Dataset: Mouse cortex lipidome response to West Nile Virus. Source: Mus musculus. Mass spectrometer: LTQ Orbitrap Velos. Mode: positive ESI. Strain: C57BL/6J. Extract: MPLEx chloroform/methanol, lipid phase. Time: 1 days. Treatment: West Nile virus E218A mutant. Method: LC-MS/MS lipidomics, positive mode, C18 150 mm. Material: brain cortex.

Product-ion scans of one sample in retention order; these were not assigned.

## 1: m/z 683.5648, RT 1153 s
172.0732 15
186.1627 6
198.1497 12
210.0978 14
211.1610 5
212.2501 4
228.1351 5
241.1336 4
242.1489 5
256.1375 25
259.1253 4
263.2117 6
269.0524 6
275.9999 11
277.1471 10
280.1781 34
286.2186 10
292.3054 10
294.1714 52
296.1662 16
312.2780 6
316.2228 7
328.2354 5
341.1481 4
354.3090 15
355.3672 4
369.3150 14
386.3714 6
471.4254 4
498.4438 6
585.6521 5
607.5890 31
624.6537 11
625.4983 100
665.3708 10
666.6801 5

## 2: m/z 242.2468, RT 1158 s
60.0413 7
156.1859 9
178.9518 8
200.1111 16
207.0514 10
224.0981 57
225.1615 100

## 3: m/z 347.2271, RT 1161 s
170.0389 11
205.9795 28
264.1041 42
330.1530 100

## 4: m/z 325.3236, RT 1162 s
84.9358 4
122.9891 5
147.0746 4
151.0145 9
153.0587 3
167.0656 4
185.0123 3
191.0976 3
195.0828 4
209.0847 3
210.9257 5
213.1820 7
237.1454 3
251.1686 8
253.2063 87
254.2773 5
255.1466 17
265.1304 4
266.2805 10
268.2059 6
269.2619 5
279.1927 5
280.3206 31
283.2068 7
284.0166 4
286.9302 4
289.3264 12
293.2696 5
297.3465 3
307.2828 100
308.2543 5

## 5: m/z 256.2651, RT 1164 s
124.0511 4
144.1402 3
150.0439 4
158.1377 4
165.1294 5
179.1170 7
186.1389 5
196.2135 4
200.2310 5
210.1067 10
219.0907 4
220.2679 4
221.2478 67
238.1938 32
239.1468 100

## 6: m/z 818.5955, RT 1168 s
223.0817 4
341.3479 6
437.1019 5
465.3530 5
474.3077 9
475.3579 4
491.3300 7
507.1647 5
524.2877 8
533.1307 6
534.5304 4
582.5485 6
592.4436 5
633.6278 100
645.7246 5
649.3517 4
677.6040 6
697.0615 8
699.6128 6
720.7676 17
721.3909 5
728.6550 14
730.5057 5
731.5018 33
733.2561 26
734.3043 4
738.4661 7
740.3895 4
760.3621 15
761.3447 16
764.3164 4
775.7627 17
783.5612 9
786.6191 7
800.4454 41
801.4814 11

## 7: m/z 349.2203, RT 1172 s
144.1414 4
170.0209 10
207.0766 3
207.9977 41
265.1725 5
266.1491 43
331.1808 8
332.1866 100

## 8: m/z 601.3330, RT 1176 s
215.1178 7
257.1653 10
275.9997 6
283.3168 13
313.3665 12
326.2306 10
341.2902 13
377.3426 12
382.3714 14
411.3570 14
415.3826 6
416.4370 7
419.2981 6
435.4514 15
454.2585 17
455.1571 10
460.3723 27
485.1671 20
490.3199 15
497.5280 6
503.4094 29
505.2234 6
516.1654 18
525.2041 6
527.2981 26
538.5161 12
541.2133 17
544.4044 13
554.7548 13
555.3954 22
557.6392 24
558.3358 22
565.2425 25
576.8420 26
583.4609 100
584.5726 9

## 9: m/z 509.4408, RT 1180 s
230.1415 100
338.3888 3
368.3544 5
421.2776 6
422.2797 35
433.3632 17
446.3902 4
451.3788 13
453.2108 21
464.3634 4
491.3971 16

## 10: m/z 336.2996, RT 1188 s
96.9358 3
100.1046 6
124.1100 4
142.1787 6
143.9616 5
154.0434 3
156.0432 5
164.1335 10
177.2235 6
178.0208 11
180.8974 4
181.9589 6
194.1446 5
194.8540 4
200.2283 4
212.0168 12
216.1876 4
220.2730 16
223.2535 14
224.1685 9
225.1252 8
228.2780 4
234.9503 7
245.1609 4
251.1180 3
254.2841 4
262.2552 8
278.1903 5
291.2993 9
292.2213 14
294.2152 11
295.2007 5
300.2582 10
301.3070 20
318.2469 100
319.3718 75

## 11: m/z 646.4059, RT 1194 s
184.0221 100
414.4380 3
526.4682 5
548.4235 4
587.4760 9
628.5167 15

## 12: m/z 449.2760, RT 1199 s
147.0573 11
155.0457 6
167.1353 4
178.0797 5
204.0294 5
239.0434 5
243.0751 14
251.2531 6
255.2000 6
291.0695 4
295.1066 3
313.2997 10
321.2070 4
332.3147 4
333.3600 4
337.6524 7
345.3047 4
361.2950 10
367.3790 7
369.2932 4
375.2655 8
385.3227 11
386.3922 8
390.2087 8
391.2988 6
393.2226 89
394.2038 10
404.2355 9
405.4033 7
406.4148 5
407.1859 5
413.2881 10
430.4511 10
431.4305 100
432.3752 36
433.2092 8

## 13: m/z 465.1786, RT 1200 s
113.0178 3
212.9722 26
258.9282 100
310.3435 5
405.1977 4
409.0520 45
446.3421 14
447.2371 16
448.2621 5

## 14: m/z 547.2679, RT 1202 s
164.9535 3
220.9166 13
242.0540 3
250.9606 4
389.1786 4
483.4318 3
487.3853 4
488.5427 6
489.5616 3
491.2336 100
502.4035 4
513.5350 5
528.6746 4
529.4945 23
530.4977 16

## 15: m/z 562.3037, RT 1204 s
170.0818 5
184.1911 5
235.1028 5
279.1669 7
302.2421 4
311.9856 7
313.2433 7
331.0369 6
334.1781 6
339.3045 5
340.1848 6
361.3462 4
395.3145 8
421.3222 24
433.1680 68
446.2752 4
450.8807 7
464.4011 7
477.1338 18
487.5145 4
499.3846 18
501.4694 15
502.4113 26
503.4142 10
504.2448 78
504.8662 5
506.2043 55
517.0521 24
517.7478 7
518.4960 5
519.4713 8
525.4757 6
543.6468 20
544.3274 100
545.2119 12
553.3970 10

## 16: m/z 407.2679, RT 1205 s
155.0126 5
183.2231 18
196.9609 18
235.2308 21
255.3008 13
265.2426 7
273.2820 5
332.7922 11
335.3772 5
337.3300 4
343.3840 9
345.2018 33
361.3890 14
379.3549 6
388.3937 18
389.3337 100
390.4318 50

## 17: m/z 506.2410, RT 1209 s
266.2262 43
311.2818 27
350.3762 70
446.1321 80
450.2151 97
451.4078 32
488.3462 100
496.3621 69

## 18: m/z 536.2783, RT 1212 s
147.0207 4
149.0446 33
167.0548 10
170.1535 4
184.0729 38
221.0842 5
223.0639 3
225.0428 4
244.9970 16
246.0014 7
247.0014 11
281.0504 37
299.0611 52
321.0291 8
322.0320 15
323.0333 14
341.0164 5
344.9753 17
359.0281 6
377.0905 9
378.0938 27
379.0962 46
415.0353 10
433.1516 5
434.1564 43
435.1587 100

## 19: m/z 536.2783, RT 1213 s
184.0629 4
433.2004 11
434.1750 68
435.1421 100
480.1730 27
491.1323 18
495.2666 7
503.2005 10
517.4905 4
519.0594 56

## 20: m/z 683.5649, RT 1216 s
172.0759 19
192.9616 7
194.9893 19
198.0192 3
210.0895 10
228.1878 6
230.0929 5
259.2220 5
261.1403 4
263.2329 5
276.2396 10
277.2362 11
280.2058 14
292.2139 6
294.1897 67
295.2470 4
296.2444 16
312.0847 3
316.2538 20
341.4040 4
354.3879 21
369.2432 4
386.2913 7
455.4991 4
498.5073 4
567.3715 3
596.3625 8
607.5953 13
609.2994 3
624.4152 21
625.5646 100
626.6400 4
627.3126 6
633.4479 3
648.7732 4
665.4025 10

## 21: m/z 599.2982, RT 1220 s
201.2404 13
203.9725 27
232.1553 10
232.9996 16
269.3230 59
307.2472 25
312.2668 16
313.2901 10
341.3450 18
361.2525 10
371.1060 22
439.8704 21
455.2936 6
457.5113 36
458.5404 26
463.2768 46
475.2785 39
478.3003 54
507.5150 15
514.0278 17
517.4738 20
536.9401 33
538.4080 23
543.5652 20
570.3773 27
580.4360 100
581.1564 64
582.1348 51

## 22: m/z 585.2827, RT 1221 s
192.2295 8
267.1269 7
339.2806 28
356.0514 11
357.2419 16
364.6857 9
371.1968 7
379.3153 7
385.3156 13
389.2602 7
394.3282 8
403.3505 15
443.4682 14
444.3861 7
446.3807 7
486.2476 10
499.1879 9
500.1295 12
503.3715 21
504.4914 11
511.4167 7
521.5449 15
522.4976 24
524.4081 15
526.6110 14
527.4247 20
540.4102 66
541.0582 8
546.4852 9
549.1038 15
550.4012 13
566.4846 24
567.4111 100
568.3399 100
576.0481 17
576.9765 9

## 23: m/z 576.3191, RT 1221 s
119.0853 100
133.0644 14
263.1273 17
397.2006 4
531.2751 4

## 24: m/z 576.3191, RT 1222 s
307.0682 6
325.2394 3
390.3231 3
397.2447 9
411.1898 4
435.3947 3
518.3323 4
530.6668 6
531.3222 100
557.5934 5
558.4462 14
559.3715 6
566.7236 3

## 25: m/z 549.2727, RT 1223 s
104.1068 48
105.1101 7
184.0728 100
185.0763 14
207.9971 9
341.3074 3
342.3065 11
444.2551 6
461.2637 7
462.2652 27
531.3600 7

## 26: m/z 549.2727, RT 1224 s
184.0172 22
185.1358 3
208.0427 6
308.1762 7
443.3015 18
444.3180 26
461.2853 12
462.3501 23
489.3749 4
530.3655 60
531.3546 100
532.0984 4

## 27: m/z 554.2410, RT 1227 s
223.0512 6
279.1141 6
321.0276 5
453.1208 11
509.1839 100

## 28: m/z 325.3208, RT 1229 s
109.0103 5
111.0859 8
123.0240 5
137.0941 17
155.0634 10
159.0197 14
171.1568 11
175.1779 9
185.1644 26
187.1649 12
205.2494 7
209.0209 7
211.0807 5
216.1894 8
217.1458 42
219.1276 9
223.0812 3
227.2155 5
233.1167 13
241.3047 7
249.1187 27
251.2101 27
253.1915 56
261.0894 8
265.2391 6
266.9559 5
269.1230 22
271.2693 22
279.2310 41
281.3287 17
285.1990 4
289.3221 23
293.1858 14
297.1792 26
307.2605 100
308.1282 4

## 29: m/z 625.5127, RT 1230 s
109.1008 22
128.9530 38
161.9763 15
184.0717 40
213.8385 21
267.1203 23
273.1803 38
375.2292 83
397.2119 38
424.6642 19
465.2352 26
467.3817 100
497.5214 19
541.0663 16
570.2553 22
589.4852 32
607.5009 66

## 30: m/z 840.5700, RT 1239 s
184.1381 3
207.9705 6
633.6400 13
653.9579 4
655.6143 100
717.7145 7
742.7107 14
753.4600 26
755.4719 9
781.4236 6
790.6584 4
797.4941 6
804.5226 4
822.5568 19
823.3573 4
840.5702 12
